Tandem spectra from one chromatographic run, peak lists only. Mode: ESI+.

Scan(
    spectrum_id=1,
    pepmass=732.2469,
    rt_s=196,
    msms=[(461.903, 5), (462.972, 2), (475.870, 2), (477.904, 19), (478.107, 2), (478.932, 5), (479.902, 100), (480.084, 12), (480.875, 22), (481.044, 3), (491.887, 20), (492.897, 6), (493.858, 2), (494.854, 1), (495.885, 5), (497.941, 3), (509.859, 6), (510.947, 3), (511.946, 1), (512.817, 2), (527.881, 5), (528.930, 2), (588.613, 1), (666.018, 4), (666.979, 2), (683.993, 5), (685.016, 2), (714.026, 1)]
)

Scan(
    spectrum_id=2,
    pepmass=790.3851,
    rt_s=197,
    msms=[(503.911, 3), (505.834, 4), (515.940, 3), (516.930, 11), (517.909, 3), (520.883, 3), (521.876, 14), (522.909, 7), (533.894, 19), (534.943, 5), (548.958, 4), (549.966, 10), (550.931, 8), (551.925, 100), (552.095, 15), (552.884, 35), (553.063, 3), (553.986, 4), (567.901, 5), (569.895, 20), (570.490, 3), (570.896, 8), (571.883, 3), (596.428, 3), (742.000, 5), (772.037, 11), (773.073, 6), (774.001, 4)]
)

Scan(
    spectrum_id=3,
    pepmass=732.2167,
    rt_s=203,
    msms=[(461.881, 5), (462.898, 2), (477.911, 16), (478.921, 7), (479.902, 100), (480.048, 5), (480.880, 23), (481.074, 3), (491.869, 21), (492.878, 9), (493.924, 2), (495.967, 5), (497.011, 2), (509.873, 7), (510.892, 2), (511.902, 2), (512.847, 2), (527.822, 9), (528.012, 3), (567.955, 3), (665.946, 3), (667.111, 2), (683.963, 4), (684.144, 2), (684.920, 2), (701.981, 4), (713.920, 2), (714.933, 2)]
)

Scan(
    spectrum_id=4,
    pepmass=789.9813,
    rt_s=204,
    msms=[(516.940, 13), (517.884, 5), (520.825, 23), (521.010, 9), (521.882, 26), (522.821, 7), (533.839, 6), (548.888, 80), (549.916, 30), (550.886, 10), (551.906, 100), (552.870, 26), (553.052, 6), (553.917, 7), (567.866, 93), (568.073, 6), (568.879, 21), (569.917, 28), (570.919, 8), (571.192, 6), (571.643, 8), (633.551, 5), (633.795, 9), (634.052, 7), (769.981, 19), (770.989, 10), (771.997, 10), (772.989, 9)]
)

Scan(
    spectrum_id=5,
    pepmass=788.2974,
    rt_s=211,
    msms=[(393.865, 4), (456.898, 5), (484.854, 7), (491.991, 8), (511.742, 10), (515.917, 26), (516.749, 7), (517.015, 8), (519.850, 5), (520.894, 6), (532.897, 9), (533.914, 7), (548.865, 18), (549.941, 13), (550.964, 7), (551.927, 100), (565.893, 7), (566.089, 10), (566.819, 6), (567.685, 6), (567.874, 29), (568.893, 7), (569.918, 7), (571.776, 9), (572.929, 8), (581.738, 6), (591.022, 17), (771.931, 11)]
)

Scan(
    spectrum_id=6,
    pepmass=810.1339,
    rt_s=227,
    msms=[(527.919, 1), (555.990, 8), (556.963, 3), (557.975, 100), (558.188, 8), (558.959, 37), (559.122, 3), (580.814, 1), (609.171, 1), (641.612, 1), (641.955, 1), (644.003, 6), (644.456, 11), (644.704, 5), (644.884, 4), (645.130, 2), (645.489, 4), (645.836, 2), (791.952, 7)]
)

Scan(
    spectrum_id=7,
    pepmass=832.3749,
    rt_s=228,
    msms=[(483.896, 4), (502.815, 4), (519.794, 7), (521.970, 3), (531.955, 3), (548.972, 4), (549.928, 83), (550.131, 7), (550.949, 21), (551.850, 7), (558.042, 9), (562.991, 3), (578.954, 7), (579.958, 100), (580.268, 11), (580.986, 42), (581.195, 4), (582.076, 17), (597.923, 6), (670.366, 3), (670.774, 3), (671.051, 4), (743.116, 3), (771.948, 4), (800.917, 3), (802.161, 3), (813.977, 3), (814.998, 3)]
)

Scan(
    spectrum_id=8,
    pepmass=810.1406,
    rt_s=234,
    msms=[(324.834, 8), (364.949, 7), (509.960, 5), (528.990, 6), (537.991, 5), (557.022, 4), (557.937, 100), (558.907, 27), (580.896, 7), (582.835, 8), (585.991, 7), (589.240, 5), (593.903, 15), (609.227, 31), (612.907, 31), (641.897, 6), (643.976, 17), (644.347, 31), (644.644, 16), (646.459, 7), (648.334, 4), (666.574, 9), (708.116, 15), (728.053, 7), (764.084, 19), (780.096, 21), (789.897, 6), (792.903, 14)]
)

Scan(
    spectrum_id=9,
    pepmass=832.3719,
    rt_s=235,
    msms=[(389.928, 65), (428.803, 41), (472.022, 39), (491.085, 55), (508.989, 24), (519.773, 23), (528.991, 54), (532.928, 87), (543.053, 40), (550.524, 27), (566.866, 35), (569.739, 20), (580.023, 54), (580.897, 65), (598.303, 79), (602.936, 42), (605.052, 22), (616.928, 46), (657.896, 36), (747.303, 70), (759.095, 100), (783.732, 37), (786.085, 26), (787.002, 55), (797.138, 53), (803.931, 38), (812.461, 66), (816.073, 23)]
)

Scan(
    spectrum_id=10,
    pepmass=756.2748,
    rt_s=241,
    msms=[(485.884, 1), (503.923, 6), (504.845, 1), (520.081, 3), (521.002, 2), (521.929, 100), (522.110, 13), (522.892, 29), (523.094, 1)]
)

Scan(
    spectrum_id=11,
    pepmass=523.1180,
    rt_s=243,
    msms=[(275.803, 4), (306.080, 3), (422.773, 3), (438.928, 5), (454.990, 4), (470.924, 4), (471.751, 3), (473.897, 4), (475.928, 3), (478.960, 6), (484.709, 6), (485.883, 76), (486.864, 94), (487.076, 13), (487.868, 41), (488.887, 34), (489.079, 4), (489.709, 2), (492.864, 2), (502.871, 8), (503.840, 77), (503.975, 13), (504.430, 8), (504.883, 100), (505.142, 8), (505.913, 16), (506.915, 53), (507.250, 2)]
)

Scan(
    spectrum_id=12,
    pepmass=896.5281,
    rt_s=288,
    msms=[(475.888, 14), (476.722, 3), (493.850, 12), (511.854, 5), (524.945, 4), (528.025, 4), (535.775, 3), (536.836, 3), (537.046, 4), (553.944, 12), (554.869, 4), (555.979, 14), (557.017, 6), (586.928, 3), (613.939, 100), (614.188, 3), (614.952, 36), (615.281, 4), (616.148, 4), (698.960, 3), (759.037, 4), (775.552, 5), (776.116, 16), (777.135, 23), (819.154, 4), (819.403, 3), (837.119, 4), (866.049, 4)]
)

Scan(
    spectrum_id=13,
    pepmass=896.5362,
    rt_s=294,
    msms=[(423.303, 46), (485.085, 16), (555.021, 23), (555.959, 15), (558.115, 25), (565.053, 27), (594.773, 54), (610.460, 30), (614.069, 37), (614.959, 30), (615.992, 54), (616.897, 14), (621.804, 39), (623.209, 26), (648.646, 21), (674.133, 24), (679.461, 29), (775.839, 63), (776.008, 16), (777.115, 16), (807.804, 18), (828.896, 16), (832.366, 33), (836.990, 18), (849.587, 16), (877.023, 30), (877.712, 55), (878.209, 100)]
)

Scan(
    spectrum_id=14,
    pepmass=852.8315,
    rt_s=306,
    msms=[(255.022, 49), (304.897, 37), (316.928, 43), (344.866, 41), (383.053, 33), (435.768, 38), (455.928, 29), (491.084, 71), (493.772, 93), (498.022, 44), (504.960, 41), (553.022, 43), (559.090, 26), (570.820, 33), (596.711, 43), (625.090, 42), (642.053, 22), (683.146, 46), (706.218, 25), (706.388, 43), (707.411, 83), (761.022, 49), (779.147, 57), (791.116, 21), (807.178, 40), (816.213, 22), (823.053, 44), (836.054, 100)]
)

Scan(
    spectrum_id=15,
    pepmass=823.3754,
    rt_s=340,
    msms=[(242.851, 13), (243.092, 8), (243.772, 3), (256.852, 12), (260.840, 4), (307.990, 5), (350.885, 21), (422.839, 21), (423.879, 4), (463.053, 4), (468.865, 3), (493.594, 4), (494.652, 28), (494.925, 100), (495.430, 3), (495.950, 13), (643.056, 4), (657.965, 4), (660.048, 4), (665.151, 3), (681.005, 4), (707.901, 4), (741.991, 10), (759.524, 4), (759.780, 4), (789.023, 3), (805.272, 3), (806.897, 3)]
)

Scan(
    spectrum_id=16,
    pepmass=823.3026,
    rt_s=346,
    msms=[(256.899, 31), (354.740, 13), (363.147, 23), (364.866, 29), (408.959, 17), (425.928, 19), (450.897, 24), (465.022, 14), (481.044, 21), (483.790, 20), (491.897, 15), (494.878, 100), (530.022, 16), (612.648, 30), (646.089, 22), (660.075, 15), (664.558, 14), (680.022, 14), (712.116, 21), (719.990, 14), (750.240, 12), (760.420, 16), (769.772, 14), (787.166, 12), (788.243, 24), (789.428, 13), (804.128, 33), (806.055, 13)]
)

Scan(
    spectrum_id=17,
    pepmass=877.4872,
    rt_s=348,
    msms=[(360.273, 69), (433.834, 43), (455.960, 47), (480.835, 43), (498.897, 28), (521.944, 59), (522.834, 30), (539.032, 100), (550.916, 31), (574.869, 46), (610.929, 98), (611.964, 43), (638.148, 29), (641.866, 29), (645.054, 28), (682.994, 53), (683.964, 58), (747.872, 38), (787.741, 31), (815.242, 32), (822.147, 60), (840.200, 82), (842.140, 30), (857.337, 43), (857.993, 56), (858.430, 29), (859.097, 50), (860.044, 79)]
)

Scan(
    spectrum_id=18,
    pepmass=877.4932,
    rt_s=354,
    msms=[(284.796, 38), (349.053, 38), (371.749, 46), (521.940, 65), (523.053, 72), (532.001, 62), (543.657, 40), (559.304, 87), (604.178, 38), (605.499, 52), (610.334, 48), (624.897, 50), (626.866, 41), (641.022, 57), (700.116, 38), (727.010, 76), (727.186, 55), (776.460, 65), (796.147, 39), (815.067, 48), (831.772, 79), (832.303, 41), (838.835, 43), (840.130, 100), (841.132, 45), (858.772, 45), (859.099, 39), (861.147, 64)]
)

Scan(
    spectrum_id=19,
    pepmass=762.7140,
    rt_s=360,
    msms=[(252.022, 13), (297.777, 18), (345.898, 38), (363.876, 18), (364.859, 20), (381.890, 15), (382.743, 16), (470.966, 17), (474.867, 18), (476.921, 14), (608.397, 15), (630.773, 13), (632.177, 24), (637.991, 14), (651.335, 15), (661.016, 16), (674.086, 71), (674.195, 18), (675.075, 28), (678.914, 19), (680.154, 14), (718.048, 100), (718.224, 15), (719.114, 73), (720.072, 22), (726.192, 14), (743.111, 22), (743.940, 25)]
)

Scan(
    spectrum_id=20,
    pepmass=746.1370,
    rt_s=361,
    msms=[(221.961, 26), (255.897, 38), (273.334, 23), (334.928, 25), (359.865, 24), (366.866, 39), (368.959, 37), (369.873, 55), (390.889, 29), (392.112, 34), (409.836, 31), (412.857, 24), (420.804, 31), (513.116, 29), (523.936, 61), (567.945, 100), (605.491, 22), (637.616, 27), (665.989, 27), (670.258, 28), (687.907, 38), (692.772, 40), (702.057, 32), (702.228, 33), (702.881, 54), (703.406, 43), (708.987, 32), (710.179, 48)]
)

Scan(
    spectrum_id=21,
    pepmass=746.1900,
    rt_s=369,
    msms=[(356.928, 51), (372.054, 81), (374.772, 100), (397.678, 13), (407.772, 21), (490.846, 87), (496.897, 39), (506.928, 82), (507.963, 39), (508.830, 12), (509.896, 20), (525.054, 27), (578.053, 23), (614.085, 32), (642.928, 24), (646.084, 41), (668.095, 47), (669.006, 99), (669.209, 57), (690.022, 38), (706.053, 24), (710.022, 58), (711.272, 37), (717.128, 23), (727.059, 99), (727.238, 71), (727.959, 82), (729.267, 13)]
)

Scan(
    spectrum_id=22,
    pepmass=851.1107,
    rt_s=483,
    msms=[(305.024, 5), (369.959, 6), (396.959, 4), (416.990, 4), (434.991, 3), (437.021, 100), (437.960, 17), (438.064, 4), (452.959, 3), (456.803, 4), (513.897, 3), (519.896, 3), (539.032, 7), (586.209, 11), (597.116, 6), (605.334, 3), (645.302, 3), (650.004, 4), (664.334, 3), (665.240, 3), (670.272, 6), (677.145, 6), (679.428, 8), (713.303, 5), (740.053, 7), (748.304, 3), (832.401, 19), (835.146, 3)]
)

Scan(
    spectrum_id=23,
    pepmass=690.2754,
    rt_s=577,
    msms=[(309.772, 1), (312.357, 1), (344.671, 2), (371.811, 54), (372.766, 15), (373.799, 3), (528.877, 3), (529.912, 3), (530.878, 100), (531.844, 32), (531.965, 5), (532.847, 6), (532.976, 1), (541.366, 1)]
)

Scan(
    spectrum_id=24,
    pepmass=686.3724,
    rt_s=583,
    msms=[(298.892, 9), (326.303, 34), (371.825, 24), (372.769, 11), (386.677, 7), (403.900, 8), (426.923, 9), (515.931, 14), (526.909, 22), (527.847, 14), (528.779, 100), (528.893, 23), (618.585, 9), (629.807, 9), (639.995, 32), (641.872, 9), (656.843, 15), (657.023, 12), (658.010, 26), (659.867, 11), (666.618, 55), (666.854, 12), (667.560, 22), (667.925, 47), (668.088, 9), (668.777, 20), (668.999, 29), (670.045, 13)]
)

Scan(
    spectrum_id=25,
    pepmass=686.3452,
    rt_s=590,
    msms=[(272.116, 4), (282.177, 3), (312.053, 11), (344.928, 5), (371.678, 4), (371.868, 12), (435.022, 5), (464.959, 11), (504.864, 4), (509.178, 9), (528.781, 18), (528.947, 6), (558.147, 14), (604.914, 9), (618.616, 10), (640.243, 3), (649.584, 12), (650.616, 14), (654.054, 7), (666.568, 100), (666.802, 24), (667.180, 7), (667.449, 36), (667.742, 25), (668.440, 19), (668.788, 3), (683.903, 12), (684.347, 45)]
)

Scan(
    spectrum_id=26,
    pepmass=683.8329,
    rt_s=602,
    msms=[(252.116, 7), (264.115, 5), (268.928, 8), (300.147, 12), (302.923, 2), (316.052, 3), (391.926, 3), (397.866, 21), (403.990, 6), (405.017, 2), (416.062, 8), (418.835, 14), (435.010, 29), (459.021, 4), (501.053, 10), (560.052, 5), (583.334, 27), (598.396, 8), (602.105, 14), (630.462, 15), (631.634, 5), (638.398, 5), (639.147, 6), (664.830, 25), (665.458, 8), (666.631, 100), (667.582, 40), (667.858, 6)]
)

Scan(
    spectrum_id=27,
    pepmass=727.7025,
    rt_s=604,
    msms=[(207.115, 15), (226.959, 6), (238.897, 17), (255.053, 11), (272.929, 10), (331.145, 8), (333.084, 11), (343.111, 5), (346.928, 8), (374.933, 39), (435.146, 8), (462.959, 37), (472.059, 10), (478.987, 5), (480.051, 7), (504.742, 88), (523.053, 15), (575.396, 6), (641.255, 100), (641.391, 23), (644.834, 39), (645.333, 16), (648.929, 13), (652.349, 21), (668.242, 20), (689.897, 15), (708.429, 7), (709.553, 13)]
)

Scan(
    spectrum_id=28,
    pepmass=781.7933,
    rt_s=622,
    msms=[(318.179, 32), (328.302, 31), (341.147, 40), (367.147, 44), (374.834, 35), (383.866, 68), (409.116, 49), (411.830, 53), (447.897, 49), (472.145, 37), (478.053, 35), (479.866, 41), (507.115, 31), (508.990, 49), (586.303, 45), (597.366, 50), (607.427, 36), (626.240, 43), (698.270, 53), (700.901, 47), (735.147, 100), (737.897, 42), (762.347, 35), (762.742, 36), (763.216, 30), (764.290, 50), (764.523, 60), (765.612, 52)]
)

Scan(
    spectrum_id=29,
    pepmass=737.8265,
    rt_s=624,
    msms=[(243.897, 21), (257.959, 9), (270.710, 18), (307.021, 28), (328.868, 35), (457.209, 22), (478.061, 19), (480.116, 35), (490.376, 66), (546.960, 53), (556.460, 23), (558.366, 45), (561.145, 11), (562.240, 64), (575.147, 28), (592.305, 53), (608.946, 29), (639.647, 54), (654.929, 57), (679.084, 21), (680.459, 22), (718.083, 12), (718.436, 100), (719.181, 86), (719.442, 16), (720.344, 96), (721.454, 10), (722.556, 40)]
)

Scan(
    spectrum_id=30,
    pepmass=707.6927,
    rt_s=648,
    msms=[(247.116, 75), (287.897, 53), (335.116, 24), (344.836, 39), (350.114, 27), (373.022, 72), (406.147, 52), (407.959, 39), (409.052, 27), (410.865, 24), (414.897, 100), (507.147, 68), (525.165, 45), (607.209, 30), (608.334, 24), (621.210, 32), (626.897, 43), (643.335, 26), (649.240, 29), (650.053, 49), (672.396, 30), (674.366, 51), (676.646, 32), (688.397, 71), (688.805, 66), (689.077, 56), (690.710, 46), (691.489, 27)]
)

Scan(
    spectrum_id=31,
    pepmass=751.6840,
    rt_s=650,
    msms=[(308.928, 25), (350.023, 47), (412.866, 19), (447.990, 18), (462.990, 13), (468.834, 15), (521.928, 13), (523.240, 15), (528.241, 14), (550.897, 12), (578.522, 20), (589.276, 18), (595.272, 13), (624.921, 13), (667.866, 36), (669.415, 17), (671.409, 30), (705.397, 14), (709.284, 100), (710.317, 71), (718.116, 29), (721.209, 23), (732.774, 25), (733.457, 39), (733.798, 18), (734.182, 28), (734.503, 29), (738.116, 18)]
)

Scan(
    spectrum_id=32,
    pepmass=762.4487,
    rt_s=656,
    msms=[(334.951, 100), (335.834, 17), (352.056, 23), (367.928, 29), (376.115, 21), (377.679, 20), (377.902, 19), (407.938, 97), (433.897, 40), (490.991, 49), (576.631, 37), (577.428, 29), (595.116, 19), (616.429, 19), (678.797, 17), (715.334, 19), (721.053, 19), (742.915, 35), (743.063, 21), (743.358, 30), (743.641, 23), (744.094, 58), (744.323, 34), (744.495, 30), (745.084, 19), (745.423, 23), (745.584, 15), (760.570, 22)]
)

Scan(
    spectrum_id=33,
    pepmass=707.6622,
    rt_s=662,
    msms=[(228.928, 18), (265.021, 7), (315.022, 6), (323.054, 10), (347.083, 8), (392.772, 8), (396.022, 8), (398.239, 5), (468.991, 7), (480.928, 15), (507.147, 16), (525.241, 8), (587.287, 100), (587.449, 51), (588.267, 42), (603.344, 7), (627.079, 33), (637.209, 7), (642.303, 12), (648.553, 14), (649.115, 14), (663.334, 10), (674.429, 7), (690.872, 15), (691.112, 26), (691.328, 15), (692.458, 6), (694.208, 5)]
)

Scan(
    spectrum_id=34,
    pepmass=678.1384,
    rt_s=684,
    msms=[(191.928, 15), (328.365, 11), (328.866, 18), (366.990, 20), (379.772, 17), (397.963, 35), (421.961, 11), (439.022, 23), (446.960, 9), (458.835, 18), (459.182, 19), (461.276, 12), (481.077, 100), (499.241, 38), (505.054, 13), (546.262, 14), (592.053, 19), (596.710, 48), (597.231, 42), (625.397, 14), (631.163, 52), (634.178, 43), (634.377, 14), (640.991, 18), (658.419, 62), (659.427, 11), (659.901, 37), (661.336, 13)]
)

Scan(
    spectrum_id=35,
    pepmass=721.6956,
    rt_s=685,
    msms=[(243.741, 39), (278.834, 33), (295.991, 48), (343.398, 47), (377.116, 31), (396.995, 38), (398.012, 53), (424.928, 56), (452.242, 32), (465.084, 52), (500.303, 62), (525.087, 39), (525.961, 68), (548.553, 45), (590.335, 62), (595.366, 44), (628.381, 70), (629.241, 70), (639.024, 46), (639.804, 42), (660.397, 40), (675.117, 65), (686.468, 39), (687.772, 32), (688.179, 71), (703.318, 100), (703.989, 38), (705.347, 64)]
)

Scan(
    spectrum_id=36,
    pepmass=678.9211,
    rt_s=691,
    msms=[(297.241, 11), (298.082, 8), (321.022, 20), (322.959, 23), (329.835, 14), (369.209, 10), (399.084, 8), (408.178, 14), (408.989, 21), (443.209, 27), (448.772, 13), (462.005, 25), (462.878, 15), (477.025, 35), (481.101, 7), (510.991, 17), (580.334, 9), (581.044, 12), (595.125, 25), (596.264, 9), (597.125, 10), (598.018, 80), (598.347, 100), (599.147, 26), (659.459, 9), (662.180, 28), (662.417, 11), (662.715, 26)]
)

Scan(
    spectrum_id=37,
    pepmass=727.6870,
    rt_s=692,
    msms=[(265.211, 16), (293.303, 18), (331.116, 14), (376.959, 19), (390.085, 12), (397.928, 27), (406.834, 22), (446.858, 74), (522.053, 12), (551.027, 20), (563.334, 14), (569.056, 37), (636.182, 25), (644.378, 42), (645.208, 35), (645.516, 47), (655.334, 25), (658.396, 16), (680.241, 19), (690.240, 22), (692.621, 19), (701.536, 16), (708.054, 67), (709.246, 100), (709.393, 49), (710.176, 15), (710.640, 50), (712.522, 22)]
)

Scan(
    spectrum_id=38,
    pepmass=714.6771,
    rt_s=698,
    msms=[(313.124, 2), (365.966, 1), (433.146, 2), (565.148, 1), (584.880, 1), (622.323, 3), (623.212, 2), (623.447, 2), (624.470, 1), (639.431, 2), (640.382, 46), (641.388, 22), (666.306, 3), (667.279, 1), (694.543, 2), (695.415, 3), (696.336, 100), (696.732, 6), (697.367, 31), (697.934, 1), (698.311, 2)]
)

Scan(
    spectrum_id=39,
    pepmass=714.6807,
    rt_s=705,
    msms=[(342.178, 4), (365.927, 5), (402.054, 3), (402.959, 3), (405.053, 3), (408.308, 3), (433.019, 4), (435.049, 3), (439.673, 4), (439.917, 3), (543.241, 3), (622.341, 10), (630.460, 3), (640.294, 40), (641.371, 28), (642.353, 8), (656.961, 4), (663.973, 4), (666.305, 4), (666.742, 4), (695.159, 5), (695.495, 3), (695.710, 11), (696.322, 100), (696.537, 20), (697.250, 34), (697.421, 16), (698.734, 3)]
)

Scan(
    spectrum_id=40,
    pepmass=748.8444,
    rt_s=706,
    msms=[(271.860, 7), (290.913, 5), (339.138, 4), (352.987, 4), (436.037, 4), (447.210, 6), (448.917, 6), (461.995, 6), (463.090, 12), (464.101, 5), (493.051, 4), (510.031, 100), (511.021, 35), (591.304, 10), (599.210, 4), (614.742, 6), (619.960, 6), (626.324, 4), (651.946, 4), (665.102, 6), (676.328, 4), (700.338, 6), (701.169, 7), (701.394, 7), (702.366, 4), (709.279, 19), (729.363, 5), (732.429, 4)]
)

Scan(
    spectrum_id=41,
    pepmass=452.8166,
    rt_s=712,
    msms=[(183.990, 8), (310.032, 7), (310.251, 4), (312.199, 100), (313.157, 28), (325.083, 2), (383.959, 6)]
)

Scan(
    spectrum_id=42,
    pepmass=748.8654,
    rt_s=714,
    msms=[(299.022, 14), (301.053, 16), (335.158, 13), (373.928, 14), (467.089, 25), (480.164, 12), (491.248, 18), (506.897, 12), (509.873, 21), (510.104, 17), (512.121, 22), (573.275, 21), (600.746, 19), (606.336, 12), (613.304, 22), (618.960, 20), (631.333, 15), (665.246, 29), (667.276, 16), (669.647, 15), (674.460, 16), (677.416, 18), (701.458, 18), (702.959, 17), (703.323, 20), (709.324, 100), (729.397, 17), (731.436, 14)]
)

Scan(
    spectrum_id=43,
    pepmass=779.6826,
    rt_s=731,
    msms=[(387.899, 13), (390.303, 18), (401.053, 100), (401.203, 34), (402.161, 39), (407.235, 33), (422.023, 34), (422.991, 22), (428.897, 17), (463.110, 19), (522.180, 22), (522.360, 16), (525.283, 21), (582.490, 17), (594.429, 24), (612.339, 17), (696.840, 23), (697.239, 18), (698.126, 27), (698.932, 38), (722.276, 16), (732.491, 15), (738.929, 14), (747.819, 34), (760.421, 33), (760.704, 13), (763.683, 24), (777.494, 19)]
)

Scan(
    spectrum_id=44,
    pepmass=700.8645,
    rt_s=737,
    msms=[(282.087, 4), (293.709, 3), (319.117, 3), (380.241, 3), (385.084, 3), (388.803, 3), (424.178, 3), (484.147, 5), (517.261, 4), (545.459, 4), (628.154, 3), (628.525, 3), (638.416, 4), (646.274, 5), (646.495, 6), (647.407, 6), (647.868, 3), (648.490, 3), (648.683, 3), (664.416, 18), (664.688, 5), (665.583, 7), (681.490, 3), (682.604, 100), (683.090, 4), (683.525, 51), (683.806, 4), (684.468, 15)]
)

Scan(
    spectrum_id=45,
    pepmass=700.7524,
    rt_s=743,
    msms=[(267.084, 5), (282.227, 5), (300.928, 2), (316.272, 3), (416.973, 3), (418.995, 3), (429.116, 3), (481.053, 5), (569.303, 3), (617.140, 8), (626.272, 2), (635.334, 3), (646.431, 5), (646.714, 4), (647.397, 8), (648.470, 4), (664.547, 15), (664.721, 4), (665.608, 10), (666.744, 4), (673.303, 3), (681.293, 3), (681.631, 3), (682.572, 100), (683.218, 2), (683.659, 32), (684.331, 3), (684.586, 12)]
)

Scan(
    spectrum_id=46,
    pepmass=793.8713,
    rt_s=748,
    msms=[(279.928, 7), (346.085, 6), (435.116, 9), (513.211, 100), (514.158, 48), (515.143, 13), (526.054, 10), (531.084, 5), (538.084, 6), (592.265, 12), (613.210, 7), (620.336, 6), (621.392, 58), (622.341, 28), (622.544, 7), (646.304, 6), (692.390, 12), (708.528, 5), (711.233, 13), (712.297, 10), (724.273, 8), (734.844, 10), (748.424, 7), (753.196, 8), (774.336, 7), (776.224, 9), (776.609, 6), (792.241, 7)]
)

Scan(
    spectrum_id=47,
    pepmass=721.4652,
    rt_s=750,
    msms=[(229.053, 16), (243.053, 10), (274.053, 11), (287.991, 7), (300.022, 6), (397.200, 25), (398.023, 9), (407.147, 7), (447.084, 6), (448.070, 6), (471.075, 8), (500.054, 6), (530.303, 7), (577.459, 6), (589.366, 8), (629.491, 9), (636.927, 6), (638.126, 26), (638.377, 12), (639.041, 35), (640.057, 17), (640.963, 9), (652.053, 12), (676.178, 8), (688.241, 10), (703.505, 9), (704.395, 6), (719.559, 100)]
)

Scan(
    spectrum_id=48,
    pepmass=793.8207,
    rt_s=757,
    msms=[(395.072, 10), (398.241, 10), (421.068, 8), (443.086, 12), (446.928, 8), (479.080, 8), (494.105, 8), (501.147, 9), (513.158, 100), (514.204, 20), (515.252, 40), (539.991, 9), (605.322, 8), (621.417, 68), (622.382, 12), (622.661, 8), (623.365, 13), (710.223, 21), (711.261, 29), (711.477, 22), (712.030, 18), (712.877, 16), (713.420, 19), (724.741, 17), (750.581, 13), (774.412, 14), (775.519, 10), (777.274, 9)]
)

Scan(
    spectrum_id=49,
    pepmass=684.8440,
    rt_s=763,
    msms=[(264.244, 1), (282.219, 2), (300.198, 3), (317.074, 2), (320.084, 1), (404.116, 1), (456.296, 1), (543.803, 1), (569.366, 1), (571.084, 1), (618.601, 2), (625.679, 1), (630.534, 3), (641.396, 1), (648.601, 13), (649.706, 3), (665.617, 3), (666.590, 100), (666.822, 8), (667.127, 2), (667.618, 44), (668.001, 1), (668.566, 14), (683.321, 1)]
)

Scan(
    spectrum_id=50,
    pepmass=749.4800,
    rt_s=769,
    msms=[(311.053, 38), (407.137, 28), (408.138, 45), (438.053, 18), (445.084, 19), (471.086, 16), (481.211, 41), (482.124, 41), (491.391, 22), (492.303, 43), (497.303, 22), (498.900, 16), (517.178, 20), (522.428, 26), (533.204, 20), (568.022, 25), (568.216, 20), (573.280, 42), (574.366, 27), (630.522, 18), (648.303, 18), (662.491, 17), (709.304, 100), (730.415, 23), (732.267, 18), (732.712, 23), (733.400, 25), (747.389, 18)]
)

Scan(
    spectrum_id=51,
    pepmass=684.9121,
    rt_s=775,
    msms=[(242.861, 1), (282.143, 5), (283.151, 2), (300.199, 2), (316.959, 1), (318.116, 1), (600.272, 1), (603.086, 2), (630.581, 3), (631.807, 1), (647.178, 1), (647.929, 2), (648.619, 7), (649.434, 5), (649.611, 2), (665.889, 1), (666.587, 100), (667.091, 2), (667.565, 33), (667.670, 5), (667.901, 2), (668.310, 3), (668.636, 12)]
)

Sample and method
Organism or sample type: Fungi
Instrument: amaZon X
Preparation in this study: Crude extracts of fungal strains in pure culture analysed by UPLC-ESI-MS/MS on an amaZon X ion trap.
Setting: root endosphere isolate
Material: crude extract of pure fungal culture
Method: UPLC-ESI-MS/MS, amaZon X
Project: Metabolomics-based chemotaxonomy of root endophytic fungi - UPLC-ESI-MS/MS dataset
